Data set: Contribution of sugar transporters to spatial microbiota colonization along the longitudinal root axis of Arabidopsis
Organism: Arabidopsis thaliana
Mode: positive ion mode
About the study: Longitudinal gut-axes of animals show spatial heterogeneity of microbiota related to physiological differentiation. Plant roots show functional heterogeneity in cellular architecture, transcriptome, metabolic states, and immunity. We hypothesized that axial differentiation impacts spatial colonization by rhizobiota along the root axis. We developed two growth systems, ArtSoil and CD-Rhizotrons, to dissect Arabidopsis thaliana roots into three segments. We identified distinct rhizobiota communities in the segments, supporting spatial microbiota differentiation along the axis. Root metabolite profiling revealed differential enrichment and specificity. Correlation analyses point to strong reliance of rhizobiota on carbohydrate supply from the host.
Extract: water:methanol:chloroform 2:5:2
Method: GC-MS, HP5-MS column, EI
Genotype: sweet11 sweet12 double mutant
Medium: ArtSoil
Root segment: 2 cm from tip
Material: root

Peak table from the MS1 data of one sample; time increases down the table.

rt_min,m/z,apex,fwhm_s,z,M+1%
5.59,207.0,7.9e3,2,-,-
5.59,83.0,2.8e3,3,-,-
5.59,251.0,2.6e3,1,1,21
5.59,128.0,8.9e3,2,-,-
5.62,95.0,1.7e3,2,-,-
5.64,62.0,1.4e3,9,-,-
5.64,157.0,2.8e3,1,-,-
5.64,249.0,1.7e3,1,-,-
5.64,129.0,2.8e3,3,-,-
5.64,265.0,2.3e3,1,-,-
5.64,176.0,1.1e3,2,-,-
5.65,144.0,2.0e3,2,-,-
5.66,146.1,3.6e3,2,-,-
5.67,83.1,3.3e3,2,-,-
5.67,82.0,2.3e3,2,-,-
5.67,98.1,5.2e3,1,-,-
5.67,112.1,2.9e3,2,-,-
5.67,99.1,2.8e3,2,-,-
5.67,68.0,1.2e3,1,-,-
5.67,84.1,9.2e3,2,-,-
5.68,156.1,1.5e3,2,-,-
5.69,120.0,1.9e3,2,-,-
5.69,204.0,1.4e3,2,-,-
5.69,119.1,8.8e3,1,-,-
5.71,146.1,3.4e3,2,-,-
5.73,84.1,5.8e3,1,-,-
5.73,99.1,4.3e3,2,-,-
5.73,98.0,3.0e3,2,-,-
5.75,155.0,1.3e3,2,-,-
5.76,166.9,1.4e3,1,-,-
5.76,112.1,8.5e3,1,-,-
5.76,156.1,2.3e3,1,-,-
5.76,141.1,1.2e3,2,-,-
5.76,68.0,1.1e3,4,-,-
5.78,177.0,1.3e3,1,-,-
5.78,218.0,1.3e3,2,-,-
5.78,129.0,4.6e3,3,-,-
5.80,87.0,3.4e3,2,-,-
5.81,99.1,5.6e3,1,-,-
5.81,98.0,4.7e3,2,-,-
5.81,83.1,2.2e3,2,-,-
5.83,102.0,8.2e3,5,-,-
5.84,163.0,1.4e3,2,-,-
5.85,250.9,3.7e3,1,1,12
5.85,155.0,1.2e3,1,-,-
5.87,150.0,2.4e3,3,-,-
5.87,151.0,1.4e3,2,-,-
5.87,160.0,1.1e3,2,-,-
5.87,175.0,3.9e3,1,1,18
5.88,146.1,3.0e3,3,-,-
5.88,219.0,3.2e3,1,-,-
5.88,129.0,2.3e3,1,-,-
5.88,220.0,1.1e3,1,-,-
5.91,179.0,1.4e3,2,-,-
5.94,160.0,1.1e3,1,-,-
5.94,146.1,3.3e3,4,-,-
5.94,82.0,1.4e3,3,-,-
5.95,122.0,9.1e3,1,1,12
5.95,136.0,6.5e3,2,-,-
5.95,197.1,3.1e3,1,-,-
5.95,120.0,2.9e3,2,-,-
5.95,83.0,2.7e3,2,-,-
5.95,241.0,3.2e3,1,1,19
5.95,137.0,2.3e3,2,-,-
5.95,92.0,1.6e3,2,-,-
5.95,95.0,1.5e3,2,-,-
5.95,138.0,1.3e3,2,-,-
5.96,112.0,4.4e3,1,-,-
5.96,139.0,2.1e3,2,-,-
5.96,181.0,7.4e3,2,1,12
5.96,140.0,2.3e3,2,-,-
5.96,180.0,1.6e3,1,-,-
5.96,68.0,1.4e3,3,-,-
5.97,191.0,8.2e3,1,-,-
5.97,281.0,1.4e3,3,1,32
5.97,205.0,1.4e3,2,-,-
5.97,279.0,4.4e3,1,-,-
5.97,247.0,3.1e3,1,1,27
5.97,193.0,2.9e3,2,-,-
5.97,189.0,2.9e3,1,-,-
5.97,192.0,2.2e3,1,-,-
5.97,176.9,1.7e3,1,-,-
5.97,280.0,1.6e3,1,-,-
5.97,263.0,1.6e3,1,-,-
5.97,265.0,1.6e3,1,1,28
5.99,154.0,2.8e3,1,-,-
6.00,87.0,3.6e3,2,-,-
6.00,115.0,3.4e3,2,-,-
6.00,113.1,4.6e3,2,-,-
6.00,97.0,4.0e3,2,-,-
6.00,171.1,3.4e3,2,-,-
6.10,174.0,4.0e3,1,1,19
6.10,228.0,5.8e3,1,1,15
6.11,129.0,1.9e3,3,-,-
6.11,95.0,2.1e3,2,-,-
6.11,128.1,5.6e3,2,-,-
6.11,97.1,5.1e3,2,-,-
6.13,98.1,4.9e3,2,-,-
6.13,146.1,2.8e3,5,-,-
6.14,68.0,1.6e3,3,-,-
6.14,151.0,7.1e3,1,1,16
6.14,99.1,6.1e3,2,-,-
6.14,83.1,3.6e3,3,-,-
6.14,170.1,2.9e3,1,-,-
6.14,166.0,2.3e3,2,-,-
6.15,155.1,1.8e3,1,-,-
6.16,112.1,6.4e3,3,-,-
6.16,82.0,1.1e3,6,-,-
6.17,190.0,1.6e3,1,-,-
6.17,156.1,1.1e3,2,-,-
6.17,174.1,8.6e3,1,-,-
6.17,279.0,8.1e3,1,1,31
6.17,189.0,6.4e3,1,-,-
6.17,193.0,5.0e3,1,1,19
6.17,247.0,4.1e3,1,1,27
6.17,176.9,3.2e3,1,1,21
6.17,263.0,3.1e3,1,1,30
6.17,265.0,2.7e3,1,1,28
6.17,175.0,2.5e3,1,-,-
6.17,140.0,2.2e3,1,-,-
6.17,205.0,1.9e3,1,-,-
6.17,211.0,1.7e3,1,-,-
6.17,140.9,1.4e3,2,-,-
6.17,248.9,1.4e3,1,1,28
6.17,203.0,1.3e3,1,-,-
6.17,299.0,1.2e3,1,1,24
6.17,162.9,1.1e3,2,-,-
6.17,124.1,1.2e3,2,-,-
6.18,146.1,2.7e3,3,-,-
6.19,187.1,4.6e3,2,1,19
6.19,185.0,7.1e3,2,-,-
6.19,104.0,3.4e3,2,-,-
6.19,186.0,2.8e3,2,-,-
6.19,145.0,2.5e3,2,-,-
6.19,198.0,1.2e3,2,-,-
6.19,256.0,1.9e3,2,1,23
6.21,84.1,5.3e3,2,-,-
6.21,113.1,4.6e3,2,-,-
6.21,170.1,1.1e3,1,-,-
6.21,99.0,2.8e3,2,-,-
6.22,116.0,2.5e3,2,-,-
6.23,101.0,4.0e3,2,-,-
6.23,102.0,3.2e3,2,-,-
6.23,129.0,3.0e3,2,-,-
6.23,150.0,2.6e3,2,-,-
6.23,87.0,2.6e3,2,-,-
6.23,88.0,8.6e3,2,-,-
6.23,115.0,3.3e3,2,-,-
6.23,203.0,2.0e3,1,-,-
6.23,175.0,1.9e3,1,-,-
6.25,146.0,3.3e3,1,-,-
6.28,285.0,1.7e3,1,1,25
6.28,174.1,8.5e3,1,1,19
6.28,189.0,1.4e3,1,-,-
6.29,221.1,4.2e3,2,-,-
6.29,222.0,1.2e3,1,-,-
6.30,197.0,2.5e3,1,1,24
6.31,251.0,3.1e3,1,1,17
6.31,156.9,1.3e3,2,-,-
6.31,68.0,1.1e3,2,-,-
6.32,83.1,1.8e3,2,-,-
6.32,117.0,8.9e3,2,-,-
6.32,129.0,2.8e3,2,-,-
6.32,145.0,2.1e3,2,-,-
6.32,115.9,1.7e3,2,-,-
6.36,105.0,4.5e3,2,-,-
6.36,119.9,1.4e3,3,-,-
6.37,192.0,1.1e3,2,-,-
6.38,161.0,5.0e3,1,1,19
6.38,133.0,7.7e3,2,-,-
6.38,81.0,2.6e3,2,-,-
6.39,281.1,3.5e3,2,1,27
6.39,192.9,2.5e3,1,-,-
6.39,237.0,2.4e3,1,-,-
6.39,238.0,1.2e3,1,-,-
6.42,123.9,1.2e3,2,-,-
6.44,173.1,3.4e3,1,-,-
6.46,99.0,1.5e3,2,-,-
6.46,159.0,1.2e3,2,-,-
6.46,145.0,5.8e3,1,-,-
6.46,160.0,5.6e3,1,1,20
6.46,117.0,5.6e3,2,-,-
6.46,83.1,3.9e3,2,-,-
6.46,98.1,3.6e3,2,-,-
6.46,144.0,3.1e3,2,-,-
6.46,129.0,2.8e3,2,-,-
6.51,154.0,3.6e3,1,1,19
6.52,120.0,2.4e3,2,-,-
6.52,144.0,1.1e3,2,-,-
6.53,170.0,8.0e3,1,1,12
6.53,191.0,2.1e3,2,-,-
6.53,217.0,3.5e3,2,1,26
6.54,102.0,1.6e3,2,-,-
6.58,117.0,3.9e3,2,-,-
6.58,155.0,2.2e3,2,-,-
6.58,154.0,9.4e3,1,-,-
6.58,173.1,2.7e3,1,-,-
6.60,156.1,1.2e3,2,-,-
6.62,187.1,3.5e3,3,-,-
6.63,143.0,5.4e3,2,-,-
6.63,109.1,3.8e3,2,-,-
6.63,117.0,9.3e3,2,-,-
6.63,145.0,9.1e3,1,-,-
6.63,129.0,7.0e3,2,-,-
6.63,115.1,6.1e3,2,-,-
6.63,160.1,4.3e3,2,-,-
6.63,111.0,4.2e3,2,-,-
6.63,99.0,3.9e3,2,-,-
6.63,173.0,3.4e3,2,1,20
6.63,67.0,3.2e3,2,-,-
6.63,144.0,1.9e3,1,-,-
6.63,161.0,1.1e3,1,-,-
6.63,98.0,2.6e3,2,-,-
6.63,61.0,2.4e3,2,-,-
6.63,68.0,1.2e3,3,-,-
6.63,157.0,1.1e3,2,-,-
6.64,84.1,9.7e3,2,-,-
6.64,112.0,2.5e3,2,-,-
6.64,170.1,1.4e3,1,-,-
6.64,95.0,1.3e3,3,-,-
6.67,273.9,1.6e3,2,1,24
6.68,244.0,8.3e3,1,1,17
6.68,151.0,4.6e3,1,-,-
6.68,89.0,3.3e3,2,-,-
6.68,111.0,2.7e3,2,-,-
6.68,152.0,1.8e3,1,-,-
6.68,274.0,1.3e3,1,1,27
6.68,112.1,2.6e3,2,-,-
6.68,61.0,2.3e3,3,-,-
6.68,83.0,2.0e3,2,-,-
6.70,100.0,5.1e3,2,-,-
6.70,84.0,4.2e3,2,-,-
6.70,128.0,2.4e3,2,-,-
6.70,101.1,2.0e3,3,-,-
6.70,85.1,8.5e3,1,-,-
6.70,190.1,7.9e3,1,-,-
6.70,218.1,4.1e3,1,-,-
6.70,94.0,2.7e3,1,-,-
6.70,191.0,2.6e3,2,-,-
6.70,101.9,1.8e3,2,-,-
6.70,114.0,1.4e3,2,-,-
6.70,219.0,1.1e3,2,-,-
6.70,113.1,3.0e3,2,-,-
6.70,99.1,1.2e3,2,-,-
6.71,204.1,3.5e3,1,1,25
6.75,217.0,2.0e3,2,-,-
6.78,71.1,5.5e3,3,-,-
6.80,155.0,1.3e3,2,-,-
6.83,145.0,1.1e3,2,-,-
6.83,183.1,1.4e3,2,-,-
6.87,240.0,5.5e3,1,1,20
6.87,225.0,5.4e3,2,1,21
6.87,332.0,3.4e3,1,1,35
6.87,221.0,3.1e3,1,1,23
6.87,278.1,2.5e3,2,-,-
6.87,205.0,2.8e3,1,-,-
6.87,151.0,1.4e3,2,-,-
6.87,155.0,6.0e3,2,1,15
6.87,204.1,4.1e3,1,-,-
6.87,104.0,2.3e3,2,-,-
6.87,176.0,2.2e3,1,-,-
6.88,105.0,4.7e3,3,-,-
6.88,114.0,2.2e3,2,-,-
6.88,108.1,4.4e3,2,-,-
6.88,101.1,3.3e3,2,-,-
6.88,121.1,2.8e3,2,-,-
6.88,65.0,2.6e3,2,-,-
6.88,113.0,2.1e3,2,-,-
6.88,122.1,9.7e3,2,-,-
6.88,124.1,9.5e3,2,1,17
6.88,81.0,8.7e3,2,-,-
6.88,67.0,8.2e3,2,-,-
6.88,138.1,7.4e3,2,-,-
6.88,95.1,7.3e3,2,-,-
6.88,123.1,7.1e3,2,-,-
6.88,141.1,6.7e3,2,-,-
6.88,80.0,6.3e3,2,-,-
6.88,94.0,5.7e3,2,-,-
6.88,111.1,5.0e3,2,-,-
6.88,68.0,4.5e3,2,-,-
6.88,112.1,4.1e3,2,-,-
6.88,93.0,4.1e3,2,-,-
6.88,140.1,3.1e3,2,-,-
6.88,109.1,2.5e3,2,-,-
6.89,168.1,1.3e3,2,-,-
6.92,265.0,3.7e3,2,1,27
6.92,191.0,2.2e3,2,-,-
6.92,282.0,9.4e3,1,-,-
6.92,325.1,8.8e3,1,1,32
6.92,207.0,5.7e3,2,1,17
6.92,283.0,4.9e3,1,1,25
6.92,248.9,2.1e3,1,-,-
6.92,192.9,1.9e3,1,-,-
6.93,266.9,1.6e3,2,-,-
6.93,228.0,5.9e3,1,1,14
6.93,129.0,2.4e3,2,-,-
6.95,108.0,4.0e3,2,-,-
6.95,124.1,9.3e3,2,1,14
6.95,81.1,9.0e3,2,-,-
6.95,67.0,8.2e3,2,-,-
6.95,138.1,7.4e3,2,-,-
6.95,95.1,7.2e3,2,-,-
6.95,141.1,6.9e3,2,-,-
6.95,80.1,6.9e3,2,-,-
6.95,94.0,6.2e3,2,-,-
6.95,112.0,4.7e3,2,-,-
6.95,111.1,4.3e3,2,-,-
6.95,93.0,4.3e3,2,-,-
6.95,101.0,3.4e3,2,-,-
6.95,105.0,3.2e3,2,-,-
6.95,121.0,3.2e3,2,-,-
6.95,140.1,3.1e3,2,-,-
6.95,122.1,7.6e3,2,-,-
6.95,123.1,6.2e3,2,-,-
6.95,65.0,2.1e3,2,-,-
6.98,182.0,2.7e3,2,-,-
6.98,168.0,1.6e3,2,-,-
6.99,113.0,8.2e3,2,-,-
6.99,210.0,9.6e3,2,-,-
6.99,144.0,1.4e3,2,-,-
6.99,197.0,1.2e3,2,-,-
7.00,171.0,9.4e3,2,1,16
7.00,212.1,7.0e3,2,1,22
7.00,109.0,5.5e3,2,-,-
7.00,143.0,5.3e3,3,-,-
7.00,114.0,3.9e3,2,-,-
7.00,112.0,3.0e3,2,-,-
7.00,161.0,2.6e3,2,-,-
7.00,206.0,2.0e3,2,-,-
7.00,196.0,1.8e3,2,-,-
7.00,68.1,8.0e3,2,-,-
7.00,156.0,4.6e3,1,1,19
7.00,220.0,4.2e3,2,-,-
7.00,195.0,3.2e3,2,-,-
7.00,99.0,3.0e3,3,-,-
7.00,115.0,2.5e3,4,-,-
7.00,119.9,2.3e3,2,-,-
7.00,167.0,1.6e3,2,-,-
7.00,240.0,1.5e3,2,-,-
7.00,128.0,1.5e3,4,-,-
7.00,253.0,1.4e3,2,-,-
7.00,92.0,1.3e3,3,-,-
7.00,159.0,1.3e3,2,-,-
7.00,162.0,1.1e3,2,-,-
7.00,102.0,3.3e3,2,-,-
7.01,133.0,5.1e3,3,-,-
7.01,175.0,2.6e3,2,1,18
7.01,116.0,1.9e3,3,-,-
7.01,190.0,5.9e3,2,-,-
7.01,219.0,3.7e3,1,-,-
7.01,191.0,2.2e3,2,-,-
7.02,204.0,2.1e3,2,-,-
7.02,145.0,3.2e3,2,-,-
7.02,173.0,2.7e3,2,-,-
7.02,189.0,1.5e3,2,-,-
7.04,125.0,4.7e3,1,-,-
7.04,169.0,3.1e3,2,-,-
7.04,205.0,2.0e3,1,-,-
7.04,95.0,1.5e3,3,-,-
7.05,225.0,2.8e3,1,-,-
7.05,221.0,1.9e3,2,-,-
7.05,161.9,1.2e3,2,-,-
7.08,150.0,5.9e3,2,-,-
7.08,122.0,2.1e3,1,-,-
7.08,92.0,2.0e3,2,-,-
7.08,151.1,2.0e3,2,-,-
7.08,125.0,1.1e3,2,-,-
7.13,129.0,4.5e3,2,-,-
7.13,127.9,2.2e3,2,-,-
7.13,85.1,8.3e3,2,-,-
7.13,99.1,7.6e3,2,-,-
7.13,114.0,6.9e3,2,-,-
7.13,151.0,6.7e3,2,-,-
7.13,113.0,6.6e3,2,-,-
7.13,189.0,6.6e3,2,-,-
7.13,137.0,2.1e3,2,-,-
7.13,233.0,1.2e3,1,-,-
7.14,143.0,4.8e3,3,-,-
7.15,177.0,3.6e3,2,-,-
7.15,250.8,1.1e3,1,-,-
7.16,81.0,5.9e3,2,-,-
7.16,111.0,3.8e3,2,-,-
7.17,112.0,2.8e3,2,-,-
7.17,84.0,3.2e3,2,-,-
7.17,98.0,2.9e3,2,-,-
7.18,142.0,8.4e3,3,-,-
7.18,113.1,6.6e3,2,-,-
7.18,114.0,1.3e3,2,-,-
7.21,101.0,8.2e3,2,-,-
7.21,145.0,1.5e3,2,-,-
7.21,129.1,5.6e3,2,-,-
7.21,116.0,4.9e3,2,-,-
7.21,173.0,4.3e3,1,1,20
7.21,99.0,3.5e3,2,-,-
7.21,68.0,1.1e3,9,-,-
7.22,160.0,2.9e3,2,-,-
7.22,111.0,3.7e3,2,-,-
7.22,151.0,1.2e3,2,-,-
7.23,146.0,2.1e3,1,-,-
7.23,82.0,1.3e3,3,-,-
